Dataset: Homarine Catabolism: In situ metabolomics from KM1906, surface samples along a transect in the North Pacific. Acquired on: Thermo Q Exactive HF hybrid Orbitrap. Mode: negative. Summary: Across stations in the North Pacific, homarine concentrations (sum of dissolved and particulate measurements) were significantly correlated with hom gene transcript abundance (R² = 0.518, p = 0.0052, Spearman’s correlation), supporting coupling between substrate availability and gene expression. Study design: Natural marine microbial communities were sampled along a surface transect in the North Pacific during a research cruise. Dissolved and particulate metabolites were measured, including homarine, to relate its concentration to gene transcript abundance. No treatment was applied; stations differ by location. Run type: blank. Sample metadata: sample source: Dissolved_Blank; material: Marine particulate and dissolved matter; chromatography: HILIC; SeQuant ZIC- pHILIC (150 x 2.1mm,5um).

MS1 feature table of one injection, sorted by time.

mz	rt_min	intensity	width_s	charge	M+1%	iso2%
124.051	12.97	6.8e4	8	-	-	-
160.051	12.97	4.7e4	8	-	-	-
294.888	12.99	7.1e4	23	-	-	-
93.008	13.00	7.0e4	8	-	-	-
222.926	13.02	6.2e4	6	-	-	-
124.008	13.02	4.5e4	8	-	-	-
61.115	13.03	2.1e5	13	-	-	-
181.013	13.03	2.0e5	18	-	-	-
61.036	13.03	7.4e4	31	-	-	-
184.967	13.05	9.9e4	116	-	-	-
143.070	13.05	7.4e4	16	-	-	-
200.944	13.05	6.7e4	10	-	-	-
144.975	13.07	1.6e5	150	-	-	-
71.013	13.07	1.1e5	46	-	-	-
328.879	13.07	6.8e4	8	-	-	-
115.003	13.10	1.4e5	17	-	-	-
63.961	13.10	7.6e4	15	-	-	-
93.018	13.10	6.8e4	4	-	-	-
204.913	13.11	8.6e4	50	-	-	-
112.998	13.11	8.3e4	22	-	-	-
146.097	13.11	7.0e4	34	-	-	-
99.019	13.11	6.7e4	5	-	-	-
113.060	13.11	6.0e4	11	-	-	-
146.024	13.11	6.0e4	9	-	-	-
169.123	13.11	5.3e4	8	-	-	-
134.017	13.11	5.2e4	15	-	-	-
145.051	13.13	3.2e5	9	-	-	-
92.024	13.13	3.1e5	6	-	-	-
68.013	13.13	3.1e5	7	-	-	-
143.107	13.13	2.7e5	159	-	-	-
65.013	13.13	2.5e5	7	-	-	-
82.029	13.13	2.3e5	8	-	-	-
136.051	13.13	2.3e5	7	-	-	-
134.035	13.13	2.1e5	7	-	-	-
150.066	13.13	2.0e5	11	-	-	-
123.055	13.13	1.9e5	7	-	-	-
81.045	13.13	1.9e5	9	-	-	-
131.035	13.13	1.8e5	10	-	-	-
65.997	13.13	1.2e5	6	-	-	-
159.067	13.13	1.2e5	18	-	-	-
149.046	13.13	9.9e4	14	-	-	-
137.035	13.13	9.3e4	19	-	-	-
93.008	13.13	9.2e4	10	-	-	-
146.072	13.13	8.6e4	10	-	-	-
125.035	13.13	8.6e4	8	-	-	-
380.862	13.13	6.8e4	23	-	-	-
210.059	13.14	3.3e5	28	-	-	-
293.892	13.14	8.6e4	22	-	-	-
105.045	13.16	2.2e5	13	-	-	-
335.902	13.16	6.6e4	20	-	-	-
94.029	13.16	5.5e4	6	-	-	-
82.040	13.17	2.5e5	9	-	-	-
122.035	13.17	2.3e5	9	-	-	-
171.067	13.17	2.0e5	18	-	-	-
97.040	13.17	1.3e5	7	-	-	-
177.078	13.17	1.2e5	10	-	-	-
189.078	13.17	1.2e5	6	-	-	-
74.024	13.17	9.9e4	85	-	-	-
108.019	13.17	9.4e4	7	-	-	-
157.011	13.17	8.2e4	51	-	-	-
134.071	13.17	7.4e4	9	-	-	-
114.019	13.17	7.2e4	16	-	-	-
212.132	13.19	1.5e5	52	-	-	-
188.939	13.21	3.2e5	89	-	-	-
283.629	13.21	7.5e4	14	-	-	-
215.082	13.22	6.7e4	12	-	-	-
113.023	13.22	5.0e4	9	-	-	-
212.017	13.24	1.5e5	23	-	-	-
127.039	13.24	5.4e4	8	-	-	-
152.985	13.25	6.6e4	12	-	-	-
414.876	13.25	6.0e4	62	-	-	-
121.051	13.28	2.2e5	13	-	-	-
186.078	13.28	1.4e5	24	-	-	-
244.906	13.28	5.2e4	11	-	-	-
358.881	13.32	2.0e5	58	-	-	-
256.915	13.32	7.1e4	7	-	-	-
99.044	13.35	6.2e4	8	-	-	-
212.240	13.36	1.3e5	8	-	-	-
254.907	13.36	7.2e4	10	-	-	-
150.937	13.36	7.0e4	16	-	-	-
380.863	13.38	6.9e4	11	-	-	-
212.017	13.41	1.4e5	11	-	-	-
82.029	13.42	3.4e5	7	-	-	-
123.055	13.42	3.4e5	6	-	-	-
122.035	13.42	3.3e5	5	-	-	-
111.055	13.42	3.2e5	7	-	-	-
163.062	13.42	3.2e5	8	-	-	-
133.051	13.42	3.1e5	4	-	-	-
130.040	13.42	3.0e5	7	-	-	-
171.067	13.42	2.8e5	7	-	-	-
121.051	13.42	2.6e5	7	-	-	-
159.067	13.42	2.6e5	5	-	-	-
95.024	13.42	2.6e5	7	-	-	-
157.051	13.42	2.6e5	11	-	-	-
82.040	13.42	2.6e5	7	-	-	-
118.040	13.42	2.6e5	5	-	-	-
107.024	13.42	2.4e5	10	-	-	-
150.066	13.42	2.3e5	7	-	-	-
121.040	13.42	2.2e5	5	-	-	-
86.024	13.42	2.1e5	6	-	-	-
175.062	13.42	2.0e5	4	-	-	-
65.997	13.42	1.9e5	7	-	-	-
110.035	13.42	1.9e5	7	-	-	-
147.067	13.42	1.9e5	7	-	-	-
162.066	13.42	1.8e5	4	-	-	-
90.009	13.42	1.6e5	6	-	-	-
177.078	13.42	1.4e5	13	-	-	-
114.019	13.42	1.4e5	5	-	-	-
189.078	13.42	1.3e5	6	-	-	-
67.029	13.42	1.2e5	8	-	-	-
94.029	13.42	1.2e5	23	-	-	-
138.066	13.42	1.1e5	21	-	-	-
125.035	13.42	1.0e5	6	-	-	-
96.056	13.42	9.7e4	5	-	-	-
238.998	13.42	7.7e4	15	-	-	-
87.019	13.42	6.0e4	8	-	-	-
137.035	13.44	7.6e4	7	-	-	-
61.037	13.44	7.4e4	12	-	-	-
97.040	13.46	9.9e4	13	-	-	-
161.046	13.46	9.2e4	6	-	-	-
183.102	13.47	9.6e4	26	-	-	-
297.917	13.47	5.3e4	8	-	-	-
215.082	13.49	6.7e4	11	-	-	-
256.236	13.49	6.1e4	12	-	-	-
227.043	13.50	9.2e4	20	-	-	-
198.968	13.50	7.3e4	22	-	-	-
146.097	13.50	7.1e4	22	-	-	-
262.908	13.53	1.2e5	97	-	-	-
146.024	13.53	5.2e4	4	-	-	-
172.007	13.53	4.3e4	8	-	-	-
88.003	13.55	5.4e4	8	-	-	-
152.034	13.55	5.0e4	9	-	-	-
212.240	13.56	9.1e4	13	-	-	-
61.970	13.56	5.3e4	20	-	-	-
134.035	13.58	1.2e5	11	-	-	-
137.035	13.58	7.7e4	10	-	-	-
254.907	13.58	6.6e4	11	-	-	-
93.008	13.58	5.7e4	8	-	-	-
335.902	13.58	4.4e4	7	-	-	-
169.086	13.60	6.5e4	11	-	-	-
220.936	13.60	4.4e4	7	-	-	-
111.019	13.60	4.3e4	8	-	-	-
122.035	13.63	1.2e5	7	-	-	-
171.067	13.63	1.0e5	10	-	-	-
322.886	13.63	5.6e4	10	-	-	-
280.903	13.64	8.5e4	20	-	-	-
334.896	13.64	5.8e4	10	-	-	-
320.896	13.66	1.1e5	15	-	-	-
143.070	13.66	6.1e4	38	-	-	-
71.013	13.67	8.1e4	8	-	-	-
117.018	13.67	7.8e4	21	-	-	-
143.107	13.69	2.5e5	18	-	-	-
298.914	13.69	1.9e5	65	-	-	-
182.009	13.69	9.8e4	15	-	-	-
312.900	13.69	6.0e4	10	-	-	-
206.163	13.69	5.3e4	8	-	-	-
380.863	13.69	4.6e4	8	-	-	-
124.008	13.69	3.6e4	5	-	-	-
61.001	13.71	2.2e5	9	-	-	-
61.115	13.71	1.6e5	29	-	-	-
370.869	13.71	5.9e4	7	-	-	-
63.961	13.71	4.4e4	5	-	-	-
198.954	13.72	1.2e5	56	-	-	-
257.925	13.72	6.5e4	9	-	-	-
108.019	13.72	5.0e4	15	-	-	-
99.044	13.72	4.6e4	8	-	-	-
103.998	13.75	1.0e5	25	-	-	-
118.998	13.77	2.3e5	14	-	-	-
202.990	13.77	1.1e5	17	-	-	-
337.907	13.77	6.4e4	13	-	-	-
123.940	13.77	4.4e4	8	-	-	-
335.902	13.78	6.5e4	11	-	-	-
107.049	13.78	4.9e4	8	-	-	-
100.490	13.82	8.8e4	7	-	-	-
90.009	13.82	6.6e4	7	-	-	-
183.102	13.82	6.0e4	24	-	-	-
328.933	13.83	9.8e4	15	-	-	-
156.996	13.83	8.9e4	18	-	-	-
61.036	13.83	7.5e4	14	-	-	-
376.948	13.85	7.1e4	16	-	-	-
171.983	13.85	6.3e4	8	-	-	-
222.968	13.86	3.2e5	15	-	-	-
92.024	13.86	2.1e5	5	-	-	-
220.976	13.86	1.7e5	18	-	-	-
262.961	13.86	1.7e5	17	-	-	-
155.988	13.86	1.7e5	11	-	-	-
212.018	13.86	1.4e5	23	-	-	-
115.003	13.86	7.2e4	23	-	-	-
227.042	13.86	6.3e4	10	-	-	-
157.086	13.86	4.6e4	7	-	-	-
124.010	13.86	4.4e4	8	-	-	-
452.929	13.88	2.3e5	17	-	-	-
111.055	13.88	9.9e4	15	-	-	-
95.024	13.88	9.5e4	6	-	-	-
135.035	13.88	8.8e4	7	-	-	-
100.039	13.88	5.6e4	17	-	-	-
149.008	13.89	1.6e5	26	-	-	-
204.496	13.91	7.0e4	14	-	-	-
235.121	13.94	7.8e4	24	-	-	-
95.975	13.94	7.6e4	14	-	-	-
121.043	13.94	5.9e4	17	-	-	-
283.630	13.96	7.1e4	17	-	-	-
61.969	13.96	6.7e4	19	-	-	-
536.816	13.96	4.5e4	8	-	-	-
74.992	13.97	6.8e4	4	-	-	-
94.992	13.97	5.0e4	8	-	-	-
276.932	13.99	1.1e5	65	-	-	-
89.023	13.99	8.7e4	34	-	-	-
228.050	13.99	5.2e4	11	-	-	-
103.998	14.00	7.1e4	22	-	-	-
312.899	14.00	6.9e4	6	-	-	-
169.086	14.00	4.5e4	9	-	-	-
258.921	14.02	2.5e5	42	-	-	-
94.931	14.02	5.5e4	10	-	-	-
380.863	14.02	5.1e4	7	-	-	-
146.097	14.02	4.7e4	10	-	-	-
182.009	14.03	1.1e5	16	-	-	-
257.925	14.03	6.3e4	14	-	-	-
220.936	14.03	5.8e4	23	-	-	-
336.899	14.05	2.4e5	98	-	-	-
61.115	14.05	1.8e5	24	-	-	-
107.049	14.05	7.6e4	10	-	-	-
113.060	14.05	4.9e4	10	-	-	-
61.037	14.07	5.4e4	5	-	-	-
107.043	14.08	2.0e5	6	-	-	-
122.035	14.08	1.7e5	7	-	-	-
159.067	14.08	1.3e5	10	-	-	-
95.024	14.08	1.2e5	9	-	-	-
189.078	14.08	1.0e5	9	-	-	-
458.840	14.08	9.1e4	49	-	-	-
234.921	14.08	6.4e4	5	-	-	-
146.072	14.08	6.1e4	10	-	-	-
211.911	14.10	3.0e5	10	-	-	-
212.132	14.10	1.3e5	36	-	-	-
99.019	14.10	7.4e4	8	-	-	-
187.062	14.10	5.4e4	8	-	-	-
135.035	14.11	6.3e4	5	-	-	-
68.013	14.13	3.0e5	7	-	-	-
138.066	14.13	1.2e5	8	-	-	-
114.019	14.13	8.4e4	31	-	-	-
111.019	14.13	8.0e4	18	-	-	-
165.019	14.13	6.7e4	9	-	-	-
202.073	14.13	6.5e4	8	-	-	-
157.086	14.13	5.1e4	8	-	-	-
163.062	14.14	2.0e5	9	-	-	-
136.051	14.14	1.9e5	11	-	-	-
123.055	14.14	1.5e5	11	-	-	-
110.035	14.14	1.3e5	9	-	-	-
107.024	14.14	1.2e5	11	-	-	-
108.019	14.14	7.3e4	5	-	-	-
117.018	14.14	6.9e4	10	-	-	-
216.934	14.14	6.2e4	7	-	-	-
340.931	14.16	1.7e5	12	-	-	-
222.007	14.16	1.2e5	12	-	-	-
157.011	14.16	8.4e4	25	-	-	-
270.939	14.16	8.1e4	12	-	-	-
150.962	14.16	7.2e4	15	-	-	-
210.972	14.17	2.1e5	15	-	-	-
378.870	14.17	5.7e4	9	-	-	-
236.912	14.19	1.5e5	8	-	-	-
274.897	14.19	6.6e4	10	-	-	-
61.986	14.19	5.9e4	17	-	-	-
366.927	14.21	1.3e5	13	-	-	-
208.937	14.21	7.9e4	6	-	-	-
258.894	14.21	5.7e4	8	-	-	-
287.954	14.22	1.0e5	14	-	-	-
314.889	14.22	7.5e4	11	-	-	-
111.019	14.27	7.9e4	12	-	-	-
214.930	14.27	6.3e4	4	-	-	-
212.133	14.28	1.8e5	35	-	-	-
90.009	14.28	1.3e5	4	-	-	-
93.018	14.28	1.2e5	6	-	-	-
189.078	14.28	1.2e5	7	-	-	-
271.925	14.28	1.1e5	23	-	-	-
137.035	14.28	8.2e4	34	-	-	-
199.170	14.28	7.8e4	7	-	-	-
115.003	14.28	6.4e4	10	-	-	-
212.017	14.30	1.6e5	45	-	-	-
224.906	14.30	1.3e5	12	-	-	-
183.102	14.30	7.9e4	7	-	-	-
79.956	14.32	2.0e5	18	-	-	-
218.905	14.32	2.0e5	17	-	-	-
212.876	14.32	1.6e5	24	-	-	-
94.029	14.32	7.2e4	10	-	-	-
211.912	14.33	3.4e5	13	-	-	-
61.115	14.33	2.1e5	23	-	-	-
216.981	14.33	1.3e5	34	-	-	-
124.013	14.33	7.2e4	16	-	-	-
117.018	14.33	6.4e4	8	-	-	-
492.879	14.35	1.7e5	12	-	-	-
152.917	14.35	1.4e5	18	-	-	-
138.066	14.35	1.3e5	30	-	-	-
356.889	14.35	1.2e5	13	-	-	-
65.997	14.35	1.1e5	11	-	-	-
177.078	14.35	8.7e4	7	-	-	-
71.013	14.35	8.6e4	89	-	-	-
478.790	14.35	7.2e4	7	-	-	-
180.981	14.36	1.3e5	32	-	-	-
96.941	14.36	7.9e4	15	-	-	-
169.086	14.36	6.9e4	12	-	-	-
230.997	14.38	3.3e5	19	-	-	-
196.931	14.38	2.1e5	12	-	-	-
612.829	14.38	1.0e5	10	-	-	-
470.897	14.38	9.1e4	10	-	-	-
87.008	14.38	8.9e4	32	-	-	-
184.991	14.38	8.4e4	8	-	-	-
195.926	14.39	2.4e5	11	-	-	-
227.047	14.39	1.1e5	20	-	-	-
114.994	14.39	1.1e5	8	-	-	-
175.936	14.39	1.0e5	11	-	-	-
434.826	14.41	1.3e5	7	-	-	-
452.877	14.41	1.3e5	20	-	-	-
314.877	14.42	3.2e5	13	-	-	-
212.240	14.42	2.4e5	13	-	-	-
374.899	14.42	1.8e5	18	-	-	-
212.131	14.42	1.5e5	9	-	-	-
111.055	14.42	1.4e5	20	-	-	-
338.854	14.42	8.6e4	7	-	-	-
88.003	14.42	6.5e4	17	-	-	-
157.051	14.44	2.6e5	13	-	-	-
131.035	14.44	2.5e5	13	-	-	-
456.808	14.44	2.2e5	15	-	-	-
118.040	14.44	2.1e5	22	-	-	-
159.067	14.44	1.8e5	18	-	-	-
254.894	14.44	1.4e5	9	-	-	-
176.916	14.44	1.3e5	11	-	-	-
296.922	14.44	1.1e5	15	-	-	-
137.035	14.44	8.9e4	14	-	-	-
330.842	14.44	8.4e4	13	-	-	-
61.036	14.44	8.2e4	30	-	-	-
232.883	14.44	7.9e4	12	-	-	-
86.024	14.46	1.7e5	22	-	-	-
176.933	14.46	1.4e5	13	-	-	-
146.097	14.46	1.3e5	14	-	-	-
199.170	14.46	1.3e5	33	-	-	-
96.942	14.46	9.0e4	7	-	-	-
358.841	14.47	1.6e5	19	-	-	-
114.019	14.47	8.7e4	26	-	-	-
283.630	14.47	8.2e4	76	-	-	-
134.035	14.49	2.2e5	25	-	-	-
95.024	14.49	2.0e5	13	-	-	-
218.944	14.49	1.6e5	19	-	-	-
124.051	14.49	1.3e5	34	-	-	-
157.011	14.49	9.3e4	28	-	-	-
349.902	14.49	8.7e4	5	-	-	-
238.891	14.50	3.3e5	23	-	-	-
92.049	14.50	2.3e5	209	-	-	-
227.044	14.50	1.3e5	48	-	-	-
63.961	14.50	6.7e4	17	-	-	-
65.013	14.52	2.9e5	20	-	-	-
158.934	14.52	2.6e5	14	-	-	-
82.029	14.52	2.3e5	7	-	-	-
260.873	14.52	2.2e5	25	-	-	-
81.045	14.52	1.9e5	23	-	-	-
107.024	14.52	1.7e5	33	-	-	-
99.019	14.52	1.3e5	31	-	-	-
108.019	14.52	1.3e5	24	-	-	-
97.040	14.52	1.2e5	20	-	-	-
112.998	14.52	9.2e4	27	-	-	-
173.083	14.52	8.7e4	11	-	-	-
254.911	14.52	8.3e4	13	-	-	-
198.078	14.52	8.2e4	8	-	-	-
96.056	14.52	7.6e4	13	-	-	-
224.906	14.53	1.6e5	10	-	-	-
272.922	14.53	1.4e5	23	-	-	-
330.892	14.53	1.3e5	9	-	-	-
212.235	14.55	2.8e5	7	-	-	-
150.066	14.55	2.1e5	10	-	-	-
236.912	14.55	1.6e5	11	-	-	-
171.138	14.55	1.2e5	15	-	-	-
146.072	14.55	1.0e5	14	-	-	-
77.968	14.56	8.0e4	24	-	-	-
100.039	14.56	6.1e4	15	-	-	-
95.975	14.58	1.3e5	14	-	-	-
314.889	14.58	1.1e5	12	-	-	-
274.897	14.58	7.4e4	7	-	-	-
82.040	14.61	2.2e5	12	-	-	-
227.057	14.61	1.6e5	22	-	-	-
111.019	14.61	9.4e4	16	-	-	-
233.924	14.63	9.7e4	30	-	-	-
184.967	14.63	9.2e4	33	-	-	-
212.019	14.64	1.5e5	6	-	-	-
134.972	14.64	1.3e5	21	-	-	-
107.049	14.64	5.8e4	10	-	-	-
292.892	14.66	1.1e5	15	-	-	-
156.954	14.66	1.0e5	34	-	-	-
117.018	14.66	6.8e4	22	-	-	-
124.039	14.66	3.9e4	7	-	-	-
148.051	14.67	2.9e5	8	-	-	-
105.045	14.67	2.6e5	5	-	-	-
130.040	14.67	2.5e5	8	-	-	-
90.009	14.67	1.7e5	12	-	-	-
313.931	14.67	1.2e5	12	-	-	-
137.940	14.67	1.0e5	34	-	-	-
262.908	14.67	9.0e4	11	-	-	-
161.046	14.67	7.1e4	14	-	-	-
183.102	14.67	6.2e4	6	-	-	-
124.016	14.67	5.8e4	18	-	-	-
194.939	14.69	3.0e5	39	-	-	-
131.035	14.69	2.7e5	7	-	-	-
